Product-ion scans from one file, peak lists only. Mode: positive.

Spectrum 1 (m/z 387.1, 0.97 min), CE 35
281.0 (100), 331.2 (75), 263.0 (67), 310.2 (39), 126.9 (37), 265.0 (35), 118.9 (34), 387.0 (29), 369.3 (27), 368.3 (26), 233.0 (20), 245.0 (11), 327.8 (10), 378.0 (10), 370.1 (10), 145.0 (9), 374.9 (9), 203.1 (8), 223.3 (8), 330.1 (7), 329.1 (7), 309.2 (7)

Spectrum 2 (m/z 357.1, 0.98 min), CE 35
286.8 (100), 339.2 (78), 333.8 (67), 338.4 (66), 328.2 (60), 316.0 (54), 269.0 (52), 284.7 (44), 356.9 (43), 329.0 (39), 312.3 (36), 302.2 (35), 286.1 (29), 313.1 (29), 327.6 (29), 334.8 (29), 234.2 (28), 304.2 (24), 315.0 (22), 293.4 (20), 266.3 (20), 282.3 (20)

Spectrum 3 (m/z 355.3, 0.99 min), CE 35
285.0 (100), 326.9 (65), 301.2 (45), 331.8 (37), 267.0 (33), 314.0 (18), 311.2 (17), 337.1 (14), 269.1 (10), 339.1 (8), 277.1 (7), 313.3 (7), 299.1 (7), 340.3 (6), 263.1 (6), 310.1 (5), 355.7 (5), 279.1 (5), 338.2 (4), 332.9 (4), 346.0 (4), 314.7 (4)

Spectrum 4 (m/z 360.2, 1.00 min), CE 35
360.0 (100), 342.1 (81), 336.9 (43), 316.0 (43), 332.1 (33), 351.5 (32), 355.7 (29), 233.9 (28), 348.0 (25), 266.0 (25), 319.8 (22), 300.7 (21), 243.9 (21), 319.0 (20), 302.1 (18), 337.9 (17), 343.4 (16), 358.0 (16), 288.9 (15), 216.8 (15), 286.2 (15), 272.3 (15)

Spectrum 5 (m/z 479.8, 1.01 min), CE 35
461.2 (100), 462.4 (86), 394.3 (34), 352.9 (21), 438.5 (13), 308.4 (13), 352.0 (12), 406.3 (12), 433.0 (12), 419.4 (12), 470.4 (11), 240.4 (11), 388.9 (9), 437.7 (9), 365.3 (9), 471.3 (9), 410.7 (9), 463.3 (9), 435.0 (8), 407.9 (8), 436.2 (8), 405.4 (7)

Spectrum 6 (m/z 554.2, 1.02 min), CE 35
536.3 (100), 535.5 (85), 339.2 (53), 553.9 (47), 545.2 (47), 480.9 (42), 440.1 (36), 296.8 (33), 499.0 (32), 338.2 (30), 366.4 (29), 340.6 (28), 363.3 (27), 490.5 (25), 497.7 (25), 509.8 (24), 495.8 (24), 537.4 (23), 367.4 (22), 369.2 (19), 298.1 (19), 538.5 (18)

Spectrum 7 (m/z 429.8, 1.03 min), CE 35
358.8 (100), 341.1 (75), 411.2 (43), 412.2 (42), 216.1 (25), 318.9 (23), 359.9 (22), 342.0 (17), 358.1 (16), 369.3 (12), 311.2 (11), 357.3 (11), 365.3 (11), 309.2 (10), 406.1 (10), 385.3 (9), 429.7 (8), 370.2 (8), 310.1 (8), 355.2 (7), 356.1 (6), 387.9 (6)

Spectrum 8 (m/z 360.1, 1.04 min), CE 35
360.0 (100), 342.3 (62), 315.1 (46), 341.3 (37), 318.7 (31), 337.8 (31), 336.8 (29), 350.8 (28), 351.7 (26), 299.3 (24), 233.9 (24), 316.2 (21), 357.0 (20), 333.5 (19), 289.8 (18), 297.0 (18), 332.0 (17), 336.2 (17), 354.7 (17), 300.5 (16), 275.9 (15), 355.5 (15)

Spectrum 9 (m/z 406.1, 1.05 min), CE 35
388.1 (100), 387.3 (87), 406.3 (69), 397.2 (50), 396.1 (48), 389.4 (44), 360.7 (39), 365.2 (35), 379.4 (32), 361.9 (32), 378.0 (29), 377.2 (27), 234.2 (25), 334.1 (21), 363.1 (21), 344.0 (20), 363.9 (20), 259.5 (18), 391.6 (16), 277.0 (15), 346.1 (15), 347.3 (15)

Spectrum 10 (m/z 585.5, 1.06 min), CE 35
371.2 (100), 216.0 (31), 324.4 (7), 416.2 (5), 202.1 (4), 331.3 (3), 453.4 (3), 298.3 (3), 397.3 (3), 242.1 (1)

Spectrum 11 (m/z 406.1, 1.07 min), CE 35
387.5 (100), 388.2 (72), 361.9 (53), 405.7 (47), 349.1 (31), 350.6 (30), 397.6 (27), 264.9 (24), 313.0 (21), 261.1 (21), 320.3 (21), 386.8 (21), 342.2 (21), 378.4 (21), 364.2 (20), 366.1 (19), 380.5 (19), 291.1 (18), 345.4 (18), 322.4 (17), 396.5 (17), 286.6 (17)

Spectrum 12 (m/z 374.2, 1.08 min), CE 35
373.9 (100), 356.3 (95), 358.2 (84), 350.9 (52), 364.9 (46), 346.2 (41), 363.7 (39), 329.9 (38), 314.2 (34), 332.6 (33), 354.1 (30), 247.7 (27), 209.8 (26), 310.2 (25), 300.8 (24), 350.3 (24), 264.4 (24), 239.2 (23), 355.7 (20), 316.8 (20), 359.2 (19), 357.1 (19)

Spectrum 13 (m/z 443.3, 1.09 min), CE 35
425.5 (100), 426.5 (73), 387.9 (72), 369.2 (69), 427.4 (59), 433.9 (59), 387.0 (54), 399.1 (48), 274.1 (46), 401.2 (44), 385.4 (41), 443.4 (39), 424.6 (37), 419.0 (31), 369.8 (28), 367.3 (25), 405.7 (25), 402.4 (24), 441.0 (23), 404.8 (22), 383.4 (21), 400.1 (21)

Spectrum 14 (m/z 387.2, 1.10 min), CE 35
281.0 (100), 331.1 (65), 263.0 (63), 127.0 (42), 265.1 (41), 386.8 (35), 119.0 (35), 310.2 (34), 369.2 (33), 233.1 (23), 245.1 (23), 368.3 (23), 145.0 (16), 328.0 (11), 330.2 (10), 137.0 (9), 311.3 (8), 342.6 (8), 374.8 (8), 202.8 (6), 377.1 (6), 215.1 (5)

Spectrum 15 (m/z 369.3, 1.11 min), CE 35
327.1 (100), 309.2 (67), 351.2 (48), 310.2 (42), 326.4 (35), 328.1 (21), 368.9 (20), 324.9 (18), 298.8 (14), 360.3 (9), 249.0 (8), 313.2 (8), 281.1 (8), 352.3 (8), 359.4 (6), 104.8 (6), 312.6 (5), 297.0 (5), 233.1 (5), 348.3 (5), 345.8 (4), 184.8 (4)

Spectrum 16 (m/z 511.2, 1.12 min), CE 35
492.4 (100), 493.4 (75), 510.9 (32), 323.3 (27), 501.9 (25), 494.5 (17), 467.6 (17), 340.2 (16), 296.4 (16), 436.8 (13), 482.5 (12), 468.5 (12), 466.5 (12), 397.2 (12), 455.3 (12), 429.6 (11), 297.1 (10), 438.7 (10), 447.6 (10), 368.0 (10), 254.3 (10), 310.2 (9)

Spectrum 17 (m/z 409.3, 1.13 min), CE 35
289.2 (100), 391.1 (56), 365.1 (22), 349.3 (20), 385.7 (15), 367.0 (13), 392.2 (12), 381.2 (11), 400.0 (11), 366.1 (10), 394.2 (9), 351.6 (8), 343.3 (8), 325.2 (8), 337.2 (8), 352.2 (7), 341.7 (7), 339.1 (7), 350.5 (7), 344.8 (7), 364.0 (7), 282.8 (7)

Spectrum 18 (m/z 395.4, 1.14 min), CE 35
377.1 (100), 395.3 (84), 366.7 (46), 386.9 (37), 324.1 (35), 323.2 (35), 378.3 (33), 354.1 (33), 338.4 (27), 351.2 (19), 386.1 (18), 335.3 (18), 331.4 (18), 319.4 (17), 334.4 (16), 355.1 (16), 352.8 (12), 325.1 (12), 351.9 (12), 251.0 (12), 350.3 (12), 392.6 (11)

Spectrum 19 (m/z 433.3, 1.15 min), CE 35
388.2 (100), 416.4 (89), 415.4 (44), 367.3 (32), 425.0 (27), 321.0 (25), 389.2 (23), 322.9 (22), 345.2 (20), 360.1 (18), 391.8 (17), 315.2 (16), 414.8 (16), 418.4 (16), 406.2 (16), 351.9 (15), 349.0 (15), 390.1 (15), 433.5 (14), 410.4 (14), 302.9 (12), 344.0 (12)

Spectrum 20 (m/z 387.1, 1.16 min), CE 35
281.0 (100), 331.3 (96), 262.9 (79), 265.1 (57), 310.2 (56), 126.7 (52), 387.0 (51), 369.3 (47), 368.1 (33), 233.0 (30), 118.8 (28), 329.1 (23), 245.0 (22), 374.9 (19), 144.8 (15), 327.2 (14), 312.6 (13), 328.1 (11), 315.0 (11), 136.8 (9), 342.2 (8), 309.2 (7)

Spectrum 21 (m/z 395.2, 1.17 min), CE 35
377.3 (100), 395.1 (91), 376.4 (42), 323.1 (40), 335.3 (37), 386.2 (35), 324.0 (25), 385.5 (25), 380.5 (24), 312.1 (24), 367.2 (22), 352.0 (20), 336.3 (18), 334.3 (18), 350.2 (17), 318.9 (17), 368.2 (17), 379.6 (16), 339.1 (14), 387.1 (14), 313.1 (14), 364.6 (14)

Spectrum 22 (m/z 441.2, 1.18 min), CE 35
423.4 (100), 305.1 (45), 385.9 (41), 413.3 (39), 403.7 (39), 283.3 (34), 367.9 (31), 424.3 (23), 385.2 (23), 287.2 (14), 300.3 (12), 415.5 (11), 397.1 (10), 441.2 (9), 421.2 (9), 314.0 (8), 306.3 (7), 369.3 (7), 414.4 (7), 298.7 (7), 379.1 (7), 399.5 (6)

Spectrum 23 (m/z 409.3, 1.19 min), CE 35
289.2 (100), 391.2 (38), 409.4 (23), 392.4 (20), 365.4 (16), 349.1 (12), 390.3 (11), 400.1 (11), 367.8 (9), 345.2 (8), 382.4 (8), 401.3 (8), 338.6 (8), 315.4 (7), 380.7 (7), 399.1 (7), 403.8 (6), 290.3 (6), 351.2 (6), 381.4 (6), 383.1 (6), 364.2 (5)

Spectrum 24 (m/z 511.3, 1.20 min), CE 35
493.2 (100), 492.3 (52), 511.1 (41), 467.5 (27), 296.9 (26), 473.0 (26), 494.6 (23), 429.7 (21), 487.9 (18), 276.9 (18), 466.8 (17), 448.7 (17), 452.0 (16), 253.9 (16), 454.7 (16), 437.1 (15), 327.9 (15), 255.3 (14), 215.3 (14), 368.8 (14), 501.8 (14), 470.2 (13)

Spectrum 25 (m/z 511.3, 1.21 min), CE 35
492.9 (100), 511.0 (44), 493.7 (38), 467.1 (29), 447.1 (25), 502.1 (20), 496.6 (19), 311.4 (19), 296.9 (19), 494.5 (19), 439.1 (18), 353.3 (17), 449.7 (17), 436.8 (15), 470.1 (15), 483.9 (15), 379.9 (14), 468.2 (14), 392.4 (13), 451.0 (13), 325.1 (12), 279.1 (12)

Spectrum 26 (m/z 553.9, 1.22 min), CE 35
340.3 (100), 535.3 (38), 536.3 (28), 509.0 (12), 283.3 (12), 296.8 (11), 537.2 (11), 538.0 (10), 554.1 (8), 469.3 (7), 297.7 (7), 527.5 (6), 410.3 (6), 397.7 (6), 327.6 (5), 280.1 (5), 304.2 (5), 383.4 (5), 433.6 (5), 279.0 (5), 510.0 (5), 382.6 (5)

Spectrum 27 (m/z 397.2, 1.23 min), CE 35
271.2 (100), 396.9 (58), 379.3 (50), 336.3 (45), 196.9 (36), 355.3 (31), 309.8 (27), 353.2 (25), 303.4 (23), 168.9 (22), 387.1 (22), 378.3 (21), 388.0 (20), 280.1 (20), 354.1 (19), 321.6 (18), 182.9 (16), 369.2 (16), 388.7 (16), 386.2 (15), 381.1 (14), 224.1 (13)

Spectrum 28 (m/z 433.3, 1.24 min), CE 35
388.2 (100), 415.3 (34), 416.4 (27), 433.1 (8), 370.2 (7), 424.6 (6), 320.9 (5), 423.8 (5), 372.5 (5), 373.4 (5), 282.2 (5), 374.4 (4), 326.7 (4), 362.3 (4), 359.0 (4), 281.2 (4), 375.2 (3), 233.2 (3), 392.1 (3), 418.2 (3), 267.9 (3), 311.9 (3)

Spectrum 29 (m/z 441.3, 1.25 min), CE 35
423.1 (100), 305.1 (82), 385.9 (68), 424.3 (48), 441.2 (45), 403.7 (40), 368.1 (35), 413.1 (33), 421.3 (27), 397.9 (24), 283.4 (24), 296.6 (22), 385.2 (18), 380.9 (18), 416.0 (16), 315.0 (16), 366.4 (15), 399.7 (15), 313.8 (14), 397.2 (13), 425.5 (12), 287.1 (12)

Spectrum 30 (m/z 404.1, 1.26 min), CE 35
387.2 (100), 386.2 (66), 385.3 (55), 380.7 (32), 360.2 (27), 313.2 (26), 396.4 (26), 261.2 (22), 394.7 (22), 362.8 (20), 312.2 (18), 283.6 (18), 345.4 (17), 229.1 (17), 388.1 (16), 389.0 (16), 332.1 (16), 265.4 (15), 377.4 (13), 359.4 (13), 266.7 (13), 311.1 (12)

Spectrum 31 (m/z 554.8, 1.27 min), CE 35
340.4 (100), 341.5 (77), 537.5 (67), 536.6 (51), 354.2 (21), 538.5 (20), 535.9 (15), 299.2 (14), 490.2 (14), 279.0 (14), 539.3 (13), 548.7 (13), 480.7 (13), 280.3 (12), 531.9 (12), 467.1 (11), 283.2 (10), 475.2 (10), 284.6 (10), 381.4 (10), 434.4 (10), 553.2 (10)

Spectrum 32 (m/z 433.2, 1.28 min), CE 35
388.2 (100), 416.4 (17), 415.3 (17), 282.0 (10), 370.1 (10), 432.9 (6), 392.1 (5), 362.4 (5), 281.1 (4), 369.0 (4), 389.0 (4), 263.0 (3), 423.6 (3), 414.6 (3), 263.9 (3), 404.9 (3), 360.1 (3), 321.0 (2), 345.2 (2), 177.1 (2), 373.3 (2), 311.3 (2)

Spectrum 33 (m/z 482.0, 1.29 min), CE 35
464.2 (100), 463.3 (93), 362.0 (69), 310.1 (61), 327.1 (57), 407.4 (55), 294.2 (51), 411.4 (36), 328.2 (35), 465.4 (28), 438.3 (24), 439.1 (22), 397.1 (21), 421.3 (21), 409.2 (21), 338.1 (20), 417.7 (20), 473.5 (20), 309.3 (19), 311.9 (19), 410.2 (18), 422.7 (18)

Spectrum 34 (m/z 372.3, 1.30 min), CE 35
356.1 (100), 310.2 (16), 312.4 (16), 354.0 (16), 355.4 (14), 313.1 (13), 328.0 (9), 327.1 (9), 369.2 (6), 296.1 (6), 343.9 (5), 314.0 (5), 311.6 (5), 256.2 (5), 300.8 (4), 284.1 (4), 361.5 (4), 329.1 (4), 301.9 (4), 344.9 (4), 185.9 (4), 329.9 (4)

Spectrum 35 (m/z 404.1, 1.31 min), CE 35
385.4 (100), 386.2 (88), 387.2 (77), 394.7 (42), 339.6 (27), 311.2 (25), 388.2 (20), 363.2 (20), 332.3 (20), 284.2 (18), 398.3 (15), 312.5 (15), 283.2 (15), 342.4 (14), 295.3 (14), 282.0 (13), 329.3 (13), 395.6 (12), 362.1 (11), 389.0 (11), 267.1 (11), 344.2 (11)

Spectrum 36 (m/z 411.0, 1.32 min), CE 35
393.2 (100), 392.1 (95), 387.0 (90), 411.0 (82), 290.2 (69), 289.1 (61), 369.2 (50), 351.6 (36), 387.9 (32), 370.2 (28), 355.0 (26), 350.3 (25), 383.3 (25), 384.2 (24), 394.1 (24), 282.9 (24), 340.1 (23), 404.7 (22), 355.9 (21), 327.2 (20), 366.4 (20), 294.3 (19)

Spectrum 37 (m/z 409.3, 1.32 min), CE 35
289.1 (100), 408.9 (65), 391.2 (57), 400.6 (42), 349.3 (28), 365.2 (26), 392.3 (26), 290.1 (21), 366.5 (21), 344.9 (20), 348.5 (18), 338.9 (16), 364.1 (15), 325.0 (15), 403.6 (15), 323.9 (14), 386.0 (13), 352.5 (13), 367.9 (12), 393.1 (12), 390.4 (12), 296.6 (12)

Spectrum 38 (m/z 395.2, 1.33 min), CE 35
377.3 (100), 394.8 (82), 335.1 (44), 323.2 (37), 376.4 (36), 354.1 (34), 339.1 (26), 367.1 (24), 318.9 (21), 324.3 (19), 350.4 (16), 321.0 (14), 351.4 (13), 284.9 (13), 378.3 (13), 306.3 (12), 338.2 (12), 263.2 (11), 381.1 (11), 277.0 (11), 283.2 (11), 333.2 (11)

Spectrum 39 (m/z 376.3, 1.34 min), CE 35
358.3 (100), 376.0 (41), 225.9 (24), 315.8 (22), 352.8 (21), 331.2 (20), 348.3 (19), 332.1 (18), 312.1 (17), 361.3 (16), 359.3 (13), 300.3 (11), 318.0 (11), 314.2 (10), 352.0 (10), 356.3 (10), 312.9 (9), 367.7 (9), 334.2 (9), 351.0 (9), 326.4 (9), 370.7 (8)

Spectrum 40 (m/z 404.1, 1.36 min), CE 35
387.2 (100), 386.3 (80), 385.2 (71), 395.1 (24), 359.4 (21), 284.2 (18), 404.1 (17), 266.7 (14), 388.8 (14), 339.2 (14), 345.5 (13), 283.0 (13), 288.5 (12), 380.0 (11), 390.2 (11), 361.7 (11), 275.8 (11), 281.1 (10), 388.1 (10), 330.8 (10), 328.6 (9), 396.9 (9)

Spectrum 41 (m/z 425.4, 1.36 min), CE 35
407.2 (100), 289.2 (93), 305.1 (73), 365.0 (19), 309.2 (17), 408.1 (10), 271.0 (8), 425.4 (8), 397.4 (8), 256.2 (8), 303.2 (7), 331.3 (6), 332.3 (6), 299.1 (6), 366.9 (5), 369.0 (5), 327.0 (5), 347.2 (5), 353.0 (4), 313.5 (4), 381.1 (4), 351.0 (4)

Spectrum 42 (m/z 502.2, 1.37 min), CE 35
485.4 (100), 484.5 (73), 483.7 (37), 502.1 (36), 438.0 (30), 382.1 (16), 395.2 (16), 441.6 (14), 458.1 (10), 364.1 (10), 486.3 (10), 479.0 (9), 424.3 (9), 408.1 (8), 265.1 (8), 446.3 (8), 474.9 (8), 493.4 (8), 313.1 (8), 361.1 (8), 457.2 (8), 331.3 (7)

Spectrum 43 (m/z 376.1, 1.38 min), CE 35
358.2 (100), 376.1 (84), 332.0 (47), 313.1 (40), 316.0 (30), 334.6 (28), 359.2 (26), 366.9 (26), 370.6 (25), 226.0 (23), 357.5 (23), 310.2 (20), 314.2 (19), 363.5 (18), 118.9 (18), 258.0 (17), 347.8 (16), 304.1 (16), 300.4 (16), 302.1 (16), 312.0 (15), 350.9 (15)

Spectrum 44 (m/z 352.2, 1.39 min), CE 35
311.3 (100), 308.2 (48), 334.2 (43), 328.8 (36), 335.4 (35), 310.1 (22), 330.0 (22), 342.8 (20), 328.1 (16), 226.1 (15), 291.7 (15), 346.9 (13), 280.0 (13), 197.9 (13), 326.8 (12), 210.0 (12), 234.0 (12), 212.0 (12), 240.0 (11), 259.3 (11), 279.0 (11), 281.3 (11)

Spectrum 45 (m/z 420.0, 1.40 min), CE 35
293.3 (100), 401.3 (79), 402.3 (44), 348.3 (32), 419.7 (24), 410.4 (18), 403.4 (16), 376.2 (15), 411.8 (15), 345.9 (14), 357.3 (12), 294.2 (12), 361.8 (11), 162.9 (10), 363.2 (10), 160.7 (10), 312.3 (10), 335.3 (9), 359.4 (9), 377.4 (8), 378.4 (8), 393.8 (8)

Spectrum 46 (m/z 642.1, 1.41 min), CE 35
624.5 (100), 623.4 (96), 641.9 (86), 385.3 (66), 367.2 (21), 548.6 (13), 567.2 (11), 386.2 (11), 632.7 (11), 584.8 (10), 597.2 (10), 565.2 (9), 402.5 (9), 455.4 (9), 625.5 (8), 477.3 (8), 457.1 (8), 272.2 (8), 529.5 (8), 327.4 (7), 613.6 (7), 496.4 (7)

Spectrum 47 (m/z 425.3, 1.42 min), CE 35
289.1 (100), 407.3 (81), 305.1 (47), 406.3 (29), 309.2 (16), 425.1 (13), 331.1 (12), 397.2 (11), 271.0 (9), 380.2 (6), 402.0 (6), 332.2 (6), 383.6 (6), 365.2 (5), 396.2 (5), 346.1 (4), 326.9 (4), 351.1 (4), 303.1 (4), 307.3 (4), 261.1 (4), 369.1 (4)

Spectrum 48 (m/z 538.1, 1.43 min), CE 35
521.0 (100), 299.7 (70), 520.3 (69), 310.1 (63), 522.1 (62), 538.0 (51), 519.4 (51), 298.9 (46), 282.3 (46), 300.9 (44), 327.2 (43), 523.1 (37), 478.8 (28), 425.1 (27), 281.5 (26), 510.4 (20), 465.4 (19), 497.4 (17), 477.8 (17), 394.3 (17), 350.4 (17), 328.0 (16)

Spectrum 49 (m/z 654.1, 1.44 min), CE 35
635.3 (100), 638.9 (72), 597.2 (51), 534.2 (40), 636.6 (34), 636.0 (30), 579.3 (25), 491.2 (25), 541.2 (23), 561.5 (23), 654.4 (22), 609.5 (21), 521.2 (18), 645.3 (17), 517.6 (16), 533.4 (16), 560.2 (14), 369.3 (13), 612.4 (13), 440.2 (13), 637.6 (12), 398.1 (11)

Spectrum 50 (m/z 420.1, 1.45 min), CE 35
293.2 (100), 402.2 (53), 401.2 (40), 420.0 (26), 378.3 (18), 403.2 (14), 349.3 (11), 348.3 (10), 375.5 (10), 334.2 (8), 291.0 (8), 300.0 (8), 327.6 (8), 315.2 (8), 347.4 (8), 410.9 (7), 294.1 (7), 328.9 (7), 405.3 (7), 404.3 (7), 162.9 (7), 289.2 (7)

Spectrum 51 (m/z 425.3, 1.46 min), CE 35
289.1 (100), 407.3 (80), 305.1 (43), 331.2 (13), 425.1 (12), 303.1 (12), 408.2 (10), 406.2 (10), 383.7 (10), 397.3 (8), 332.3 (8), 309.2 (8), 365.5 (6), 298.6 (6), 381.5 (6), 360.4 (5), 256.2 (4), 369.2 (4), 169.0 (4), 401.9 (4), 312.6 (4), 326.9 (4)

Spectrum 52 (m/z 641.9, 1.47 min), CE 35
642.1 (100), 623.2 (40), 624.2 (33), 597.3 (14), 385.2 (12), 521.1 (11), 441.3 (10), 563.5 (9), 567.5 (9), 581.5 (8), 513.7 (8), 272.2 (7), 463.4 (7), 580.7 (7), 565.3 (7), 471.5 (6), 632.3 (6), 585.1 (5), 456.4 (5), 527.2 (5), 311.2 (5), 625.9 (5)

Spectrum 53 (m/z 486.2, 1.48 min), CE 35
366.0 (100), 320.0 (52), 441.3 (49), 234.0 (47), 260.0 (46), 468.3 (41), 192.0 (39), 290.1 (38), 246.0 (26), 457.7 (22), 485.8 (16), 426.3 (16), 315.2 (16), 469.4 (15), 302.1 (14), 318.1 (14), 467.5 (13), 247.9 (12), 276.1 (12), 199.8 (12), 445.3 (11), 477.2 (10)

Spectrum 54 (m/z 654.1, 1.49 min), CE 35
635.4 (100), 639.1 (60), 597.3 (45), 636.4 (39), 534.2 (31), 440.1 (29), 653.8 (27), 533.3 (22), 369.2 (19), 535.2 (13), 441.2 (13), 398.2 (12), 638.0 (12), 541.3 (12), 509.3 (10), 457.6 (9), 579.0 (9), 397.2 (9), 561.4 (9), 313.2 (8), 379.2 (8), 582.5 (8)

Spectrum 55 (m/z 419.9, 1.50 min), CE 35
293.2 (100), 402.3 (58), 160.8 (52), 401.2 (43), 420.2 (29), 347.9 (19), 363.3 (18), 170.9 (17), 292.5 (15), 391.6 (15), 376.0 (14), 346.7 (13), 344.5 (12), 251.1 (12), 333.1 (12), 359.5 (12), 405.6 (11), 394.1 (10), 356.1 (10), 360.3 (10), 231.1 (10), 277.9 (10)

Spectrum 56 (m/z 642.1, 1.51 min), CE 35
642.0 (100), 623.6 (29), 624.4 (12), 521.6 (10), 622.9 (7), 632.6 (7), 385.2 (6), 633.3 (5), 440.4 (5), 467.4 (5), 583.2 (4), 280.3 (4), 272.3 (4), 628.9 (4), 520.7 (4), 598.2 (4), 441.2 (3), 454.3 (3), 214.9 (3), 527.6 (3), 577.4 (3), 578.4 (3)

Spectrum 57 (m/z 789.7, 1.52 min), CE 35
771.8 (100), 771.1 (94), 773.0 (76), 774.1 (49), 661.1 (33), 669.0 (24), 602.5 (22), 642.1 (22), 778.2 (21), 569.7 (20), 706.5 (20), 774.9 (20), 533.3 (18), 728.8 (17), 727.1 (15), 551.9 (15), 735.2 (14), 745.7 (13), 652.0 (13), 644.5 (13), 403.4 (13), 663.7 (13)

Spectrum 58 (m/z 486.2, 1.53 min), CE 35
366.0 (100), 260.0 (52), 320.0 (43), 234.0 (43), 290.0 (36), 192.0 (34), 468.3 (27), 245.9 (24), 441.4 (17), 457.9 (17), 276.0 (16), 199.9 (14), 272.0 (13), 248.1 (12), 302.0 (10), 457.1 (10), 308.0 (9), 440.2 (8), 469.3 (8), 409.8 (8), 318.2 (8), 300.2 (7)

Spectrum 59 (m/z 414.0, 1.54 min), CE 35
353.7 (100), 395.1 (57), 396.2 (38), 357.7 (18), 339.8 (12), 386.2 (12), 293.7 (12), 371.9 (12), 414.2 (11), 397.2 (10), 325.8 (9), 369.5 (8), 358.6 (8), 375.7 (6), 390.0 (6), 266.2 (5), 235.0 (5), 301.2 (5), 340.9 (5), 343.1 (4), 324.3 (4), 279.9 (4)

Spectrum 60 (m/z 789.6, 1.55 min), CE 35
771.3 (100), 772.7 (53), 773.9 (25), 718.5 (20), 725.5 (18), 669.5 (16), 533.3 (15), 775.1 (15), 726.3 (12), 549.0 (11), 777.1 (10), 618.4 (10), 568.2 (10), 491.4 (9), 643.2 (9), 778.8 (9), 781.5 (9), 745.2 (8), 661.2 (8), 671.3 (8), 476.3 (8), 477.2 (7)
